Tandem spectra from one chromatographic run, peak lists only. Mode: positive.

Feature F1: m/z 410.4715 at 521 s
[
"410.4716","1000"
"158.1864","138"
"367.2711","112"
"335.1955","108"
"239.1224","106"
"216.9261","98"
"129.0680","96"
"393.3644","90"
"186.2201","86"
"341.2602","82"
"323.1360","78"
"408.4464","76"
"135.1223","74"
"184.0699","68"
"371.1564","66"
"188.0578","64"
"242.2811","60"
"407.7066","60"
]

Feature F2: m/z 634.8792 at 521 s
[
"226.9519","1000"
"158.9633","239"
"294.9398","177"
"430.9050","137"
"196.1645","114"
"295.9432","110"
"121.1005","104"
"454.8852","104"
"273.1166","102"
"227.9599","100"
"385.2244","94"
"289.2268","92"
"368.8900","90"
"362.9269","88"
"633.3672","88"
"291.1592","82"
"327.9153","82"
"513.3747","82"
]

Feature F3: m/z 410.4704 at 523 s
[
"410.4720","1000"
"134.1088","216"
"186.2178","186"
"301.1326","170"
"179.1062","154"
"371.1608","134"
"270.3154","118"
]

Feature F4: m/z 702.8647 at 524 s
[
"226.9512","1000"
"362.9215","574"
"158.9629","396"
"294.9343","251"
"160.9672","213"
"515.8088","207"
"378.9113","178"
"659.2903","166"
"336.9180","160"
"304.9192","152"
"386.2295","149"
"683.8097","140"
"421.9138","131"
"660.2790","131"
"515.8856","128"
"345.9051","125"
"549.6355","125"
"675.0789","125"
]

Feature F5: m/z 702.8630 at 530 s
[
"226.9515","1000"
"294.9410","364"
"381.2961","207"
"385.2319","205"
"362.9265","169"
"576.8729","154"
"430.9089","130"
"357.0685","123"
"324.2466","113"
"404.9192","111"
"140.9563","104"
"334.9373","104"
"590.8279","104"
"701.3289","104"
"158.9640","99"
"200.9490","99"
"687.4733","99"
"493.9076","96"
]

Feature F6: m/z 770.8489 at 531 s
[
"226.9504","1000"
"430.9152","542"
"362.9248","233"
"294.9385","221"
"227.9552","169"
"583.4920","162"
"158.9671","157"
"365.9526","125"
"364.9178","123"
"264.2017","120"
"307.1574","120"
"366.3754","115"
"467.2177","110"
"281.9154","108"
"506.8346","108"
"496.8658","105"
"508.4444","105"
"574.8708","105"
]

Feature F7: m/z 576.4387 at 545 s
[
"404.4251","1000"
"502.3985","392"
"576.4449","340"
"422.4334","299"
"405.4263","253"
"226.9497","193"
"155.0093","181"
"423.4329","181"
"239.9694","133"
"406.4326","127"
"98.9857","125"
"158.9648","118"
"404.8180","116"
"198.0533","114"
"371.1717","110"
"447.8999","106"
"558.4291","104"
"250.2590","102"
]

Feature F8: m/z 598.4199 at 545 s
[
"555.3774","1000"
"556.3848","471"
"176.9911","274"
"557.3829","200"
"145.9989","182"
"200.9556","146"
"598.4177","122"
"475.4028","116"
"195.0051","109"
"177.0132","101"
"557.4789","97"
"146.0218","92"
"581.4121","92"
"220.0383","90"
"555.4918","90"
"442.2444","89"
"330.9096","87"
"507.4754","84"
]

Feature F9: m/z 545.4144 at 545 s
[
"545.4155","1000"
"137.1099","71"
"226.9527","68"
"487.4000","63"
"502.8012","62"
"517.4229","61"
"119.0092","58"
"409.2954","56"
"438.5232","55"
"200.9524","51"
"272.9686","51"
"297.2559","48"
"223.0985","44"
"205.0830","42"
"543.4095","42"
"343.2889","40"
"399.2795","39"
"501.4276","39"
]

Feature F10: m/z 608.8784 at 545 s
[
"200.9512","1000"
"226.9529","271"
"268.9491","123"
"335.2755","123"
"404.9074","121"
"227.9552","115"
"525.8363","110"
"242.9196","108"
"574.4747","108"
"607.3201","108"
"171.1160","102"
"201.9515","96"
"289.8973","92"
"569.2870","88"
"472.9046","85"
"129.9853","83"
"336.9243","83"
"447.8873","83"
]

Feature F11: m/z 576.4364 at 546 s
[
"404.4224","1000"
"422.4336","428"
"502.4006","386"
"405.4272","302"
"558.4285","230"
"576.4388","213"
"553.8655","203"
"211.0570","151"
"215.0951","151"
"423.4439","151"
"402.8868","149"
"199.0545","144"
"317.3221","136"
"183.0077","129"
"173.0171","119"
"387.4111","116"
"239.9596","114"
"158.9639","111"
]

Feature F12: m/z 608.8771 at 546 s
[
"200.9506","1000"
"158.9619","183"
"226.9528","166"
"265.9612","162"
"336.9242","146"
"239.0794","116"
"227.9591","99"
"439.5200","99"
"265.2477","95"
"336.9614","94"
"268.9588","92"
"607.2827","87"
"404.9066","82"
"606.2222","77"
"295.9398","75"
"270.9731","74"
"409.1989","72"
"512.1715","72"
]

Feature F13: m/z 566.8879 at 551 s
[
"226.9509","1000"
"158.9621","696"
"360.3240","140"
"225.9169","111"
"373.2649","103"
"484.4045","103"
"231.0913","101"
"216.9382","99"
"280.9910","99"
"159.9661","98"
"228.8700","93"
"294.9297","93"
"366.2960","93"
"150.0976","91"
"197.1249","91"
"90.9770","89"
"362.9308","86"
"565.3281","86"
]

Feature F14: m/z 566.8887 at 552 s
[
"226.9514","1000"
"158.9630","517"
"260.1768","109"
"159.9712","104"
"175.1473","100"
"167.1381","90"
"118.0970","84"
"227.9520","79"
"200.9459","77"
"499.2776","76"
"160.9695","75"
"434.8760","66"
"496.2913","66"
"292.1858","65"
"185.1245","62"
"395.2891","62"
"184.2050","58"
"363.1863","57"
]

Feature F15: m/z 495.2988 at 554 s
[
"495.2968","1000"
"158.9639","488"
"429.3394","86"
"226.9489","81"
"267.7550","81"
"449.2096","78"
"357.2061","74"
"217.0515","71"
"451.3507","71"
"377.2187","64"
"200.9453","60"
"492.3012","60"
"457.0938","58"
"256.0355","41"
"253.7161","36"
"252.9432","34"
"323.8546","33"
"357.2663","28"
]

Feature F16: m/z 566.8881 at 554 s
[
"226.9507","1000"
"158.9630","364"
"173.0816","253"
"227.9576","176"
"240.1477","118"
"223.1009","116"
"224.9358","110"
"394.2874","101"
"496.3069","101"
"238.1687","99"
"422.4477","95"
"225.7484","93"
"200.9481","89"
"374.2290","85"
"476.3633","81"
"249.1655","79"
"362.9388","79"
"404.9294","79"
]

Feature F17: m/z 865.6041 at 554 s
[
"393.2936","1000"
"495.2965","862"
"496.3039","469"
"336.9275","281"
"226.9505","264"
"394.2988","244"
"517.2676","202"
"393.2330","169"
"513.3146","163"
"608.9087","160"
"544.8937","157"
"456.8598","155"
"243.9406","152"
"489.3030","152"
"413.2537","146"
"391.3134","141"
"392.1288","138"
"525.8304","138"
]

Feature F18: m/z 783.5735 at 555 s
[
"393.2949","1000"
"413.2653","568"
"226.9508","368"
"310.9263","293"
"394.3020","217"
"200.9449","209"
"414.2614","203"
"446.8983","194"
"362.9291","186"
"360.3243","183"
"336.9391","177"
"168.0732","165"
"415.2560","165"
"469.9245","156"
"767.5587","154"
"374.9076","151"
"514.8950","151"
"201.9626","148"
]

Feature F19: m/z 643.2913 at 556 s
[
"643.2935","1000"
"226.9499","416"
"158.9617","220"
"578.8897","209"
"275.1360","206"
"119.0893","199"
"187.1415","189"
"145.1019","176"
"242.9223","172"
"265.9574","166"
"577.0094","166"
"641.5413","166"
"218.9264","159"
"587.2949","159"
"301.8918","155"
"528.3164","155"
"575.6573","155"
"595.4109","149"
]

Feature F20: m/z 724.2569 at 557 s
[
"683.2238","1000"
"685.2281","782"
"684.2307","596"
"686.2276","311"
"387.2683","156"
"404.9226","133"
"158.9619","119"
"472.9082","117"
"420.8736","110"
"385.2344","105"
"687.2369","99"
"683.3013","98"
"446.8962","84"
"216.9310","83"
"451.1598","83"
"336.9243","81"
"338.1555","81"
"141.0570","77"
]

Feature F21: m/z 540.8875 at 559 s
[
"200.9518","1000"
"201.9602","210"
"226.9538","204"
"158.9639","165"
"360.3250","165"
"270.2859","159"
"500.3682","152"
"475.3146","146"
"243.9415","140"
"471.3182","140"
"539.3179","137"
"97.1000","134"
"268.9395","131"
"197.9807","128"
"306.9276","128"
"200.1457","125"
"325.1644","125"
"367.2257","119"
]

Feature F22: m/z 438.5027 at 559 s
[
"438.5050","1000"
"309.1281","113"
"315.1935","109"
"310.9363","93"
"268.1242","91"
"275.2391","89"
"302.8028","79"
"301.0979","77"
"349.1365","75"
"372.1620","67"
"420.2759","67"
"174.9568","65"
]

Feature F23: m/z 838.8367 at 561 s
[
"430.9131","1000"
"226.9502","771"
"362.9270","624"
"634.8822","178"
"498.9028","164"
"566.8824","157"
"702.8686","157"
"158.9616","146"
"370.3493","120"
"336.9300","115"
"472.9199","115"
"501.8535","115"
"800.9684","111"
"135.0027","106"
"227.9563","106"
"636.4291","106"
"200.9525","104"
"655.8701","104"
]

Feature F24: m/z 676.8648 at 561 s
[
"226.9495","1000"
"200.9527","622"
"336.9218","573"
"262.1495","212"
"268.9340","198"
"265.9734","166"
"354.9330","166"
"254.9558","163"
"116.0518","155"
"404.9138","155"
"514.8905","140"
"315.1629","135"
"659.4223","129"
"378.9087","126"
"420.9101","126"
"201.9566","123"
"158.9615","120"
"184.0735","120"
]

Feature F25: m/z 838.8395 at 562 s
[
"362.9268","1000"
"430.9114","846"
"226.9532","516"
"566.8774","417"
"294.9385","311"
"431.9121","272"
"227.9567","244"
"498.9051","237"
"158.9624","205"
"363.9287","202"
"363.8694","196"
"228.9510","179"
"634.8776","176"
"634.8363","173"
"432.9236","167"
"333.9361","163"
"394.8699","163"
"490.8863","160"
]

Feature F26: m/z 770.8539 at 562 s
[
"226.9510","1000"
"362.9230","913"
"430.9091","684"
"294.9317","374"
"228.9540","345"
"498.8945","281"
"227.9493","226"
"622.4262","216"
"158.9651","206"
"320.8720","194"
"395.8988","181"
"159.9662","177"
"702.2137","168"
"200.9551","161"
"430.8498","161"
"363.9302","152"
"114.9156","148"
"502.9265","145"
]

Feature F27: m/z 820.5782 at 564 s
[
"820.5760","1000"
"226.9527","373"
"227.9671","253"
"464.9145","188"
"761.5137","185"
"394.8694","175"
"757.0253","175"
"685.1356","171"
"718.8278","158"
"547.1596","154"
"756.4231","154"
"311.0059","151"
"401.2064","151"
"459.8817","151"
"256.9922","147"
"680.4815","147"
"158.9582","140"
"362.9205","140"
]

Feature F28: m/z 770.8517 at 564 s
[
"226.9516","1000"
"362.9268","620"
"430.9113","556"
"294.9380","224"
"431.9196","204"
"498.8994","144"
"117.0700","130"
"451.2474","130"
"413.2599","124"
"385.1824","121"
"227.9576","119"
"364.2575","119"
"530.9936","112"
"413.3287","110"
"505.8909","110"
"402.0771","108"
"453.5121","108"
"624.8727","108"
]

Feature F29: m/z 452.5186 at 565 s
[
"452.5219","1000"
"413.2631","143"
"337.1777","114"
"122.9320","105"
"181.0774","98"
"197.0748","98"
"200.9512","91"
"184.8922","80"
"215.2649","80"
"201.9887","78"
"202.9601","78"
"346.3239","73"
"226.9593","71"
"416.2064","68"
"365.2077","36"
"337.2070","29"
]

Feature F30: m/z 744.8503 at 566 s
[
"540.8963","1000"
"472.9060","720"
"404.9169","648"
"336.9314","564"
"226.9489","530"
"158.9646","318"
"430.9182","233"
"609.8883","193"
"174.9492","182"
"473.9006","182"
"155.0710","179"
"362.9103","176"
"469.9507","172"
"641.1867","169"
"742.4893","169"
"242.9205","166"
"227.9650","162"
"453.1353","162"
]

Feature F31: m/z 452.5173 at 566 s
[
"452.5152","1000"
"391.1701","129"
"237.1147","127"
"158.9635","125"
"406.3027","120"
"432.3204","120"
"228.2626","118"
"385.1944","112"
"171.0073","95"
"200.9590","95"
"178.9893","91"
"371.1576","91"
"382.3055","91"
"226.9475","89"
"386.3201","76"
"354.7938","68"
"390.0727","61"
"251.0870","40"
]

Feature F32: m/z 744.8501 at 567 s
[
"404.9117","1000"
"336.9251","783"
"200.9503","429"
"226.9516","415"
"430.9081","245"
"472.9000","226"
"406.9179","192"
"226.9798","187"
"650.8623","170"
"378.9127","167"
"164.0801","164"
"311.9229","164"
"381.9270","164"
"362.9310","161"
"405.9185","161"
"388.8501","159"
"407.3522","159"
"158.9659","153"
]

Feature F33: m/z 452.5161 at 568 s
[
"452.5186","1000"
"211.1033","105"
"200.9541","104"
"214.2550","100"
"241.0467","90"
"190.9812","87"
"250.1410","87"
"228.2649","81"
"158.9659","79"
"445.4102","72"
"197.9722","68"
"374.1532","68"
"410.2383","68"
"235.1293","56"
"330.2585","56"
"347.2274","53"
]

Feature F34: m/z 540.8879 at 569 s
[
"200.9521","1000"
"226.9485","260"
"221.1533","106"
"385.1823","99"
"129.9857","89"
"242.9606","89"
"175.9508","87"
"184.8840","87"
"265.9618","86"
"173.0903","84"
"301.2192","84"
"336.0348","84"
"378.8962","79"
"230.9886","77"
"259.0646","77"
"120.0081","76"
"135.0047","74"
"150.1246","74"
]

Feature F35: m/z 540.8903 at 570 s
[
"200.9529","1000"
"158.9658","164"
"226.9523","151"
"336.9209","131"
"139.0368","112"
"242.9227","107"
"209.0782","104"
"173.0810","101"
"539.3207","80"
"389.2621","79"
"310.9253","74"
"331.2029","68"
"385.2438","66"
"475.3487","66"
"106.9657","65"
"230.9245","65"
"201.9627","60"
"268.9359","57"
]

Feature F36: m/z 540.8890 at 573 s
[
"200.9502","1000"
"135.0002","331"
"226.9524","249"
"158.9599","237"
"205.0766","189"
"277.1430","186"
"461.7259","183"
"342.3039","173"
"133.9860","167"
"249.9121","167"
"268.9382","167"
"341.9063","167"
"432.8596","161"
"239.8453","155"
"378.9133","155"
"132.9812","148"
"270.0032","142"
"484.3144","142"
]

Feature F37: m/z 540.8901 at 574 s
[
"200.9514","1000"
"226.9534","314"
"539.3138","154"
"263.0534","135"
"310.9227","135"
"90.9764","118"
"107.9638","118"
"173.0761","116"
"299.1104","116"
"179.0998","114"
"261.1042","112"
"158.9576","99"
"201.9534","95"
"197.9685","80"
"320.8633","80"
"271.9819","78"
"142.9377","74"
"317.2551","63"
]

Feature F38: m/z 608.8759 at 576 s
[
"200.9504","1000"
"226.9501","439"
"336.9243","316"
"158.9603","212"
"404.9041","167"
"134.9942","104"
"201.9455","93"
"134.0180","89"
"310.9197","89"
"249.1361","86"
"443.7620","86"
"325.1690","83"
"514.9054","83"
"606.4286","83"
"311.9347","81"
"294.8603","78"
"202.9468","77"
"339.1728","74"
]

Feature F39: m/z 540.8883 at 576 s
[
"200.9501","1000"
"226.9485","284"
"538.8134","172"
"507.3061","142"
"268.9406","129"
"351.1670","121"
"158.9597","108"
"132.9854","106"
"446.8992","106"
"96.0392","104"
"173.0756","97"
"379.8346","95"
"129.9867","91"
"311.1479","91"
"468.3465","89"
"267.1453","87"
"539.3539","78"
"378.9430","74"
]

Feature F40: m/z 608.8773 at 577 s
[
"336.9233","1000"
"200.9501","803"
"404.9104","726"
"226.9538","395"
"430.9176","315"
"362.9200","309"
"183.0045","252"
"379.9101","217"
"607.3287","210"
"514.8175","204"
"405.9796","201"
"268.9467","198"
"575.3754","191"
"413.2418","188"
"337.0074","185"
"514.9665","182"
"158.9636","178"
"138.0550","169"
]

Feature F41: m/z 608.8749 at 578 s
[
"200.9514","1000"
"226.9511","236"
"336.9338","146"
"268.9431","137"
"227.9660","105"
"158.9645","102"
"270.9737","102"
"310.9484","85"
"544.1766","80"
"404.9155","77"
"542.8636","77"
"327.2460","75"
"343.1091","74"
"363.9233","74"
"543.4155","70"
"249.1071","69"
"405.1758","69"
"267.9681","67"
]

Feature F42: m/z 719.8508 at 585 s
[
"226.9509","1000"
"311.9332","424"
"243.9382","418"
"336.9195","368"
"472.9000","362"
"310.9221","257"
"378.9087","253"
"362.9279","214"
"514.8859","211"
"310.9438","207"
"459.8879","204"
"573.8568","204"
"351.1781","194"
"446.9016","191"
"498.9191","191"
"600.8558","191"
"239.9302","188"
"515.7917","188"
]

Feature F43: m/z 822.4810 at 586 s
[
"822.4799","1000"
"226.9492","682"
"362.9156","347"
"430.9079","341"
"820.5987","283"
"336.9268","255"
"638.5276","217"
"430.7900","213"
"447.9218","201"
"638.8696","188"
"135.0000","185"
"288.8889","185"
"402.8235","182"
"540.8943","182"
"634.9018","182"
"819.6169","182"
"624.8672","178"
"786.8293","178"
]

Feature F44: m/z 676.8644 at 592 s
[
"336.9253","1000"
"404.9131","864"
"472.9017","776"
"226.9529","458"
"200.9520","369"
"430.9224","360"
"265.9675","350"
"320.8588","237"
"337.9381","233"
"267.9620","221"
"401.9420","221"
"498.8909","221"
"268.9393","192"
"499.8978","186"
"317.2162","167"
"579.8990","167"
"593.2650","167"
"216.9211","164"
]

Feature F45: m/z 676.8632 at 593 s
[
"336.9303","1000"
"404.9187","683"
"430.9191","302"
"265.9641","245"
"540.8949","205"
"651.8723","199"
"158.9673","187"
"270.9886","167"
"474.9095","158"
"200.9504","156"
"673.5646","153"
"403.0541","150"
"401.9408","147"
"532.4748","147"
"226.9483","144"
"294.9401","144"
"438.5106","144"
"362.9259","141"
]

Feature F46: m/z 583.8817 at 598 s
[
"226.9506","1000"
"243.9423","381"
"158.9630","296"
"242.9260","228"
"175.9481","188"
"227.9624","164"
"523.3121","164"
"200.9506","140"
"521.3426","138"
"129.9856","132"
"250.8785","130"
"379.9155","124"
"216.9147","122"
"271.8982","122"
"311.1330","119"
"379.1091","116"
"583.8873","116"
"336.8377","114"
]

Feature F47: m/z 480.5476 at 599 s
[
"480.5531","1000"
"200.9528","105"
"263.1143","67"
"374.1901","60"
"421.2833","60"
"451.1181","60"
"343.1252","56"
"343.2432","56"
"226.9482","50"
"478.5290","50"
"313.2056","47"
"270.3200","46"
"223.0940","44"
"414.2695","44"
"417.3904","41"
"302.1468","37"
"197.0811","34"
"426.6629","34"
]

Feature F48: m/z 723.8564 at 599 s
[
"226.9551","1000"
"297.0031","213"
"430.9173","200"
"265.9646","187"
"158.9693","184"
"336.9398","160"
"363.9399","160"
"447.9120","155"
"455.2786","149"
"200.9556","139"
"473.1934","139"
"634.8647","139"
"540.8878","136"
"350.2622","133"
"362.9316","133"
"383.1944","133"
"609.8821","131"
"663.4413","131"
]

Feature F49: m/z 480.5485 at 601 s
[
"480.5486","1000"
"271.3176","62"
"219.0892","56"
"478.5369","56"
"300.1284","51"
"200.9406","49"
"223.1376","47"
"230.0578","45"
"237.8136","42"
"343.1347","42"
"135.0046","41"
"295.1396","40"
"441.2939","39"
"128.9552","38"
"365.1732","38"
"280.0177","37"
"185.8922","35"
"135.0509","34"
]

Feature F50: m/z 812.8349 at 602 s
[
"472.9073","1000"
"226.9516","636"
"540.8996","595"
"404.9189","343"
"608.8683","306"
"634.8782","306"
"537.9254","273"
"242.9247","269"
"401.9456","269"
"200.9603","248"
"158.9674","244"
"294.9322","244"
"430.9174","244"
"362.9261","223"
"447.8973","219"
"218.9266","203"
"271.9795","203"
"407.9433","203"
]

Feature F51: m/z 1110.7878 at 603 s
[
"226.9496","1000"
"566.8834","855"
"770.8658","678"
"634.8718","632"
"702.8651","517"
"430.9057","450"
"770.8261","450"
"362.9228","413"
"838.8822","322"
"469.9313","314"
"599.8730","269"
"345.8524","240"
"294.9420","231"
"732.8754","227"
"771.8583","223"
"635.0305","219"
"838.8383","215"
"839.8954","207"
]

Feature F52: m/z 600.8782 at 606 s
[
"226.9495","1000"
"362.9199","429"
"430.9152","344"
"158.9640","264"
"242.9303","176"
"294.9281","176"
"396.8981","153"
"404.9052","151"
"262.1141","144"
"328.9552","139"
"396.8704","130"
"463.3506","125"
"241.2025","123"
"597.3663","118"
"599.3379","116"
"268.8850","114"
"336.9315","114"
"394.8746","109"
]

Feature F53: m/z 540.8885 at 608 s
[
"200.9523","1000"
"226.9503","422"
"132.9888","244"
"538.5730","166"
"132.9566","161"
"339.1683","135"
"310.9363","133"
"202.9570","126"
"294.9344","126"
"221.9677","121"
"349.1440","121"
"243.9477","118"
"158.9662","116"
"203.0052","116"
"423.2433","116"
"265.9626","114"
"273.1169","114"
"282.3002","111"
]

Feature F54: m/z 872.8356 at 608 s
[
"226.9514","1000"
"430.9098","765"
"480.5491","298"
"498.9070","263"
"294.9274","247"
"362.9209","239"
"533.8309","235"
"634.8582","216"
"553.9551","212"
"243.9416","208"
"401.9264","208"
"472.9096","208"
"598.8575","208"
"434.9802","200"
"482.5446","192"
"469.3113","188"
"455.3103","184"
"583.8677","184"
]

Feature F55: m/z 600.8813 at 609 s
[
"226.9517","1000"
"158.9634","672"
"430.9180","430"
"200.9546","337"
"294.9276","196"
"362.9259","183"
"469.3156","152"
"229.8887","147"
"141.0153","142"
"354.8905","139"
"395.0956","139"
"571.0985","135"
"599.3285","127"
"250.0154","125"
"318.0266","125"
"243.9416","120"
"597.9261","112"
"535.2435","110"
]

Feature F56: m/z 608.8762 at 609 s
[
"200.9535","1000"
"226.9552","383"
"336.9218","213"
"265.9649","207"
"135.0042","173"
"404.9109","126"
"446.8970","101"
"312.3000","95"
"243.9420","90"
"495.8075","90"
"108.9491","86"
"270.9804","86"
"338.9261","83"
"107.9625","81"
"146.0054","77"
"189.0832","75"
"336.9769","73"
"334.9378","72"
]

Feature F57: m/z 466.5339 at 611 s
[
"466.5345","1000"
"158.9637","340"
"226.9543","125"
"90.9790","122"
"438.3120","87"
"242.2911","81"
"385.1825","80"
"231.0553","78"
"302.0385","76"
"270.3059","74"
"129.9562","69"
"365.2687","66"
"265.9684","63"
"395.2149","63"
"373.2654","59"
"281.1815","57"
"163.0039","56"
"197.9755","56"
]

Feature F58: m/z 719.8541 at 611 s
[
"226.9526","1000"
"430.9128","396"
"174.9386","221"
"362.9222","195"
"472.9190","193"
"243.9427","185"
"447.9037","183"
"268.9334","165"
"200.9537","162"
"294.9391","162"
"227.9552","157"
"270.9783","157"
"311.9125","157"
"242.9251","155"
"349.9147","147"
"379.9202","147"
"269.0117","145"
"310.9087","145"
]

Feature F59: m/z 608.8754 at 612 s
[
"336.9268","1000"
"200.9530","680"
"404.9157","426"
"226.9523","379"
"472.8994","312"
"158.9647","248"
"265.9561","169"
"401.9338","169"
"430.9139","167"
"200.9916","140"
"391.0363","132"
"275.1704","123"
"516.8995","123"
"402.9479","114"
"474.8297","114"
"406.9126","112"
"135.0071","110"
"201.9493","107"
]

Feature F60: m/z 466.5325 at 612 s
[
"466.5357","1000"
"226.9555","456"
"158.9643","233"
"129.9905","228"
"230.9828","172"
"228.9551","157"
"242.2864","147"
"465.0192","142"
"160.9624","129"
"195.1157","129"
"252.1097","127"
"236.1198","124"
"357.1330","116"
"233.1596","111"
"335.2147","111"
"253.8920","106"
"222.1846","104"
"367.2112","104"
]

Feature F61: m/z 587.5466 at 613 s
[
"587.5479","1000"
"158.9645","224"
"200.9507","148"
"362.9554","108"
"585.0043","106"
"159.9718","95"
"226.9864","87"
"298.9165","80"
"365.1471","79"
"284.8948","77"
"517.5151","76"
"216.0834","74"
"134.9979","71"
"135.0696","71"
"386.1832","65"
"226.9518","64"
"375.3254","64"
"545.2779","64"
]

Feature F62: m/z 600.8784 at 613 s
[
"226.9517","1000"
"200.9521","240"
"294.9402","200"
"362.9225","200"
"336.9319","198"
"430.9182","168"
"243.9296","154"
"310.1443","152"
"363.9298","141"
"280.9080","138"
"302.9524","136"
"453.9151","131"
"311.9203","127"
"498.9090","127"
"564.3564","127"
"599.0032","122"
"325.0539","120"
"395.1122","113"
]

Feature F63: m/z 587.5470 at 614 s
[
"587.5485","1000"
"226.9510","322"
"158.9649","186"
"249.1541","127"
"336.9254","116"
"382.1221","114"
"149.0608","101"
"293.9886","99"
"518.8509","92"
"585.4968","92"
"485.3907","90"
"270.9998","89"
"361.1606","85"
"345.2985","84"
"360.2233","84"
"337.9271","80"
"264.9338","79"
"298.9164","79"
]

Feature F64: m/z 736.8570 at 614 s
[
"226.9492","1000"
"362.9282","322"
"158.9634","268"
"702.8425","235"
"498.9151","230"
"494.5493","207"
"566.8943","197"
"214.1828","164"
"430.9058","157"
"344.8549","155"
"189.0502","148"
"399.1968","148"
"457.2534","143"
"464.9156","139"
"431.9175","136"
"498.9494","136"
"634.8747","136"
"322.2357","134"
]

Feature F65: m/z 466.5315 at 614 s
[
"466.5317","1000"
"90.9789","210"
"158.9621","152"
"226.9465","150"
"129.9924","102"
"351.1738","99"
"344.1349","97"
"347.1019","97"
"421.2152","92"
"385.1978","90"
"197.9760","83"
"464.2036","83"
"247.0975","78"
"266.0006","78"
"442.0486","72"
"107.9666","69"
"357.1589","69"
"287.1259","67"
]

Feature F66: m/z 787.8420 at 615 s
[
"226.9504","1000"
"362.9213","432"
"243.9412","334"
"379.9236","282"
"498.9065","266"
"242.9198","263"
"265.9668","257"
"336.9140","244"
"158.9652","240"
"378.9103","224"
"443.9330","218"
"333.9470","208"
"363.9454","201"
"718.8574","192"
"312.9608","182"
"333.2600","182"
"432.9277","182"
"249.1569","179"
]

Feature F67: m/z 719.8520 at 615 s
[
"226.9517","1000"
"362.9241","363"
"200.9534","280"
"380.9243","265"
"242.9306","225"
"404.9169","208"
"409.2997","193"
"265.9567","187"
"671.4119","184"
"378.9016","176"
"493.1201","173"
"568.3856","170"
"191.0968","167"
"379.9216","167"
"336.9298","153"
"294.9375","150"
"226.9918","147"
"344.8618","147"
]

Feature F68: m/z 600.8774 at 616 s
[
"226.9527","1000"
"158.9642","734"
"294.9320","338"
"362.9278","292"
"430.9102","251"
"243.9352","220"
"227.9554","197"
"337.2209","194"
"328.8964","185"
"230.9852","171"
"294.9523","165"
"533.2513","156"
"268.9393","145"
"541.4562","145"
"200.9544","136"
"228.9570","133"
"388.8463","133"
"473.2815","133"
]

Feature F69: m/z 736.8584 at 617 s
[
"226.9491","1000"
"362.9293","302"
"498.8855","159"
"430.9134","124"
"494.5752","119"
"294.9328","112"
"567.9205","97"
"243.9413","96"
"423.1773","89"
"327.9081","87"
"431.9136","84"
"265.2411","82"
"363.9286","81"
"394.8812","81"
"158.9634","79"
"227.9492","76"
"432.9110","76"
"482.5615","76"
]

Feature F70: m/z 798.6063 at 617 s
[
"798.6017","1000"
"226.9469","411"
"200.9551","293"
"184.0699","288"
"362.9264","243"
"414.2629","162"
"294.9504","157"
"158.9627","154"
"227.9553","154"
"295.9364","154"
"320.8719","154"
"108.9467","149"
"136.0076","149"
"361.2319","147"
"795.6172","144"
"189.0854","141"
"692.8313","141"
"430.9157","139"
]

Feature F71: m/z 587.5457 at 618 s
[
"587.5469","1000"
"158.9650","313"
"336.9269","257"
"226.9533","240"
"472.8933","175"
"362.9231","130"
"363.9340","130"
"401.9287","129"
"129.9900","127"
"554.8825","127"
"176.9498","121"
"469.9363","119"
"566.8682","107"
"200.9486","102"
"585.5594","102"
"413.2388","100"
"460.3561","90"
"498.8163","88"
]

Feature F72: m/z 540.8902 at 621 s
[
"200.9524","1000"
"158.9635","335"
"226.9506","170"
"265.9583","161"
"140.9610","156"
"539.3309","154"
"145.0928","149"
"129.9889","142"
"362.8380","138"
"271.3209","135"
"202.9922","131"
"201.9512","128"
"106.9597","119"
"334.2711","119"
"295.1226","117"
"378.9230","117"
"201.0478","115"
"537.6268","115"
]

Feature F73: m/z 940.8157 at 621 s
[
"226.9518","1000"
"494.5685","250"
"430.9116","212"
"294.9421","168"
"634.8692","166"
"242.9299","158"
"702.8546","145"
"226.9831","140"
"431.9349","140"
"770.8945","140"
"804.8752","140"
"937.8344","140"
"362.9303","138"
"605.9095","130"
"158.9629","128"
"404.9032","128"
"498.9056","128"
"678.4184","128"
]

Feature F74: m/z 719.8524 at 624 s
[
"226.9497","1000"
"379.9121","299"
"243.9388","295"
"242.9284","260"
"430.9128","245"
"404.9227","239"
"494.5671","218"
"500.9066","209"
"270.9830","179"
"362.9310","173"
"378.9158","173"
"105.1294","170"
"315.2216","164"
"495.5669","164"
"151.1330","161"
"244.9682","161"
"311.9354","152"
"472.9091","146"
]

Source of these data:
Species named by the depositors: Scleractinia
Mass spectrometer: maXis
Preparation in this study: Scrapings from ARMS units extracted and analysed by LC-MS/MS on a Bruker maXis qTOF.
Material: ARMS unit scrapings
Method: maXis qTOF LC-MS
Setting: coral reef with pH gradient, Papua New Guinea
Study: Papua New Guinea pH gradient ARMS
